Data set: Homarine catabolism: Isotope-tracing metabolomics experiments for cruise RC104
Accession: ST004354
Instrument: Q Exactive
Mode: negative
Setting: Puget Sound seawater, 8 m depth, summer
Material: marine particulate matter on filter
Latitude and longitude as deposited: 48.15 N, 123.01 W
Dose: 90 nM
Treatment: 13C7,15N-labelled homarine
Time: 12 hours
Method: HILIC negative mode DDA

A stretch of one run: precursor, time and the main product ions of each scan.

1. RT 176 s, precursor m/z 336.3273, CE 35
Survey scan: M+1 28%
58.0024/2,58.0286/5,61.9871/2,65.0569/2,84.0712/2
107.9434/2,126.0308/2,135.0911/2,135.1588/2,137.0262/2
226.9514/2,243.0522/2,254.9068/3,274.8815/3,301.1499/2
336.3274/100

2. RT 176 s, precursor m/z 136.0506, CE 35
51.9301/14,65.0134/18,67.0976/15,70.0448/13,95.0238/25
106.0399/29,108.0547/14,109.0395/20,118.0398/42,136.0508/100

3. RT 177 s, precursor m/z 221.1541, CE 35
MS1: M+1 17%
56.9946/2,59.9840/1,71.0491/1,72.9685/1,93.9924/1
118.0367/1,123.9010/1,127.0755/1,129.1449/1,142.0041/1
164.0836/1,168.0617/1,177.0916/1,207.1385/1,221.1544/100

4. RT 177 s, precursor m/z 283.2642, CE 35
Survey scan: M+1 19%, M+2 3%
283.2643/100

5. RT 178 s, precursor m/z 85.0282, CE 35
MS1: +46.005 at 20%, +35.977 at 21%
68.9550/26,85.0283/100

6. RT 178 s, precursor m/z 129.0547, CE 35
65.0132/100,85.0647/81,94.9383/72,99.8902/84

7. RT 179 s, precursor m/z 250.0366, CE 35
73.9694/28,110.8938/26,166.0532/100,210.0743/33

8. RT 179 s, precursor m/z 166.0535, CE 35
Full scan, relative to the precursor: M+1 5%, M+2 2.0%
79.9562/47,80.9640/4,166.0536/100

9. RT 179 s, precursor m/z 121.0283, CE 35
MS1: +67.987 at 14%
65.9973/45,79.9562/7,87.9364/7,93.0334/27,94.9917/14
121.0284/100

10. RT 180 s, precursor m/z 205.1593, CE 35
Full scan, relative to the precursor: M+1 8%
56.9946/9,59.9841/2,72.9686/1,125.8988/1,166.0536/4
189.1280/1,205.1593/100

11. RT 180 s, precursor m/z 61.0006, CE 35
60.9919/100

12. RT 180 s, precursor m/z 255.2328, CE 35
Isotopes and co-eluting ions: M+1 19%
255.2329/100

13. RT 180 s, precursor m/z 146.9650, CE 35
61.9872/100,105.0446/3

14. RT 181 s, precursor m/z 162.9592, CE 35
56.9946/100,61.9873/4,82.0400/4,121.0509/21,122.9665/44
140.9772/31,162.9594/9

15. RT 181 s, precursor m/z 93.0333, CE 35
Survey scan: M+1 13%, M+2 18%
65.0133/2,65.0385/2,65.9973/1,73.0103/3,74.9895/2
93.0334/100

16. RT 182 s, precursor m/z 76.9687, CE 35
59.9661/3,59.9841/5,76.9688/100

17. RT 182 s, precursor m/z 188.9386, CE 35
56.9946/100,59.9841/18,83.0491/8,85.0083/4,105.0147/11
106.0401/4,147.0667/5,162.9594/5,188.9388/100

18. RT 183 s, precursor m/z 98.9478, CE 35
82.9529/2,98.9479/100

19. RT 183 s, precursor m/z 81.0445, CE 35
52.9663/1,64.0181/6,65.0133/18,81.0446/100

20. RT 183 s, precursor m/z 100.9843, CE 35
56.9946/100,58.0286/62,60.9919/55,76.9312/18

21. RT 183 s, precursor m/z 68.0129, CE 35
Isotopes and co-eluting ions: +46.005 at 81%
50.0024/34,52.5655/1,54.5629/1,54.5646/1,57.0401/1
58.6182/1,58.6676/1,59.4276/1,61.2710/1,64.0472/1
65.5949/1,65.9973/2,68.0130/100

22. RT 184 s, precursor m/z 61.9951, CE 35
60.9919/1,61.9872/100,61.9952/38

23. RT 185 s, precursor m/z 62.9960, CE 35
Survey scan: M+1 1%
60.9919/1,62.9962/100

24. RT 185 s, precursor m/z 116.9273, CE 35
71.0490/1,73.0283/2,76.9169/1,84.0781/1,90.0085/2
99.0079/1,99.9246/19,106.0825/1,116.9274/100

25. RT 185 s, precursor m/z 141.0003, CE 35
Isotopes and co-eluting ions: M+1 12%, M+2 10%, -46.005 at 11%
51.0437/14,59.0126/24,63.9612/100,74.9927/63,93.0335/16
97.8778/13,112.0966/12,114.0088/18,141.0006/78

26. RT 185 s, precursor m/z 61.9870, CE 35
60.9920/1,61.9872/100,61.9952/38

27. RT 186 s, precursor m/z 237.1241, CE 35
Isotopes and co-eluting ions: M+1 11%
150.1282/1,193.1340/6,237.1243/100

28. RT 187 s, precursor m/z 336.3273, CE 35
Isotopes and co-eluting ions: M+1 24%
58.0286/5,75.0252/1,84.1045/3,138.1219/2,153.0739/2
218.2258/3,218.2387/8,252.2584/2,254.9069/2,257.2437/2
336.3276/100

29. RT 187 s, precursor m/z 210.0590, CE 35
63.9613/14,64.9691/14,80.9641/2,92.0494/7,121.0285/3
122.0319/4,124.9904/4,141.0006/72,146.0965/3,156.0116/66
210.0591/100

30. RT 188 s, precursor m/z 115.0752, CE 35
71.0126/6,71.0491/11,73.0396/15,79.9258/5,81.0181/5
97.9301/9,115.0753/100

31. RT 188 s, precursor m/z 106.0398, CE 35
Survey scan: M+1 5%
59.9954/2,64.0181/11,65.0133/14,79.0290/1,106.0399/100

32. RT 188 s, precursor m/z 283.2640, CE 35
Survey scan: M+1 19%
214.4394/2,283.2643/100

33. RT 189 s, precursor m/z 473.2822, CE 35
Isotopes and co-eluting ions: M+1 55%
90.9052/1,145.1186/1,177.9802/1,188.8124/1,193.2246/1
202.0657/1,205.1593/7,325.2351/1,359.3485/1,457.2521/3
473.2829/100

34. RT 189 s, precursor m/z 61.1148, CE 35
60.9919/100

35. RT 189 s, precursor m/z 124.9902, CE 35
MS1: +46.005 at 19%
96.9590/100,124.9904/43

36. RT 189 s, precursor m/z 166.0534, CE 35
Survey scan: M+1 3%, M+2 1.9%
79.9561/48,80.9640/4,166.0535/100

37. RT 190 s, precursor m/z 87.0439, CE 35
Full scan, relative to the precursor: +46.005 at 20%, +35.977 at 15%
55.2052/4,58.1599/3,59.2333/3,62.0870/3,67.3428/3
67.3696/3,72.4089/3,87.0439/100

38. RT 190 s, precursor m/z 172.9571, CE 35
67.0289/3,71.0126/6,90.9701/8,91.0289/4,132.0557/10
154.9465/100,172.9572/37

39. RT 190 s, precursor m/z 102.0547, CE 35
61.9872/79,67.0070/7,73.0283/78,102.0548/100

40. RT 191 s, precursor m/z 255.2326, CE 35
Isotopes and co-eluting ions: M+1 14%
255.2329/100
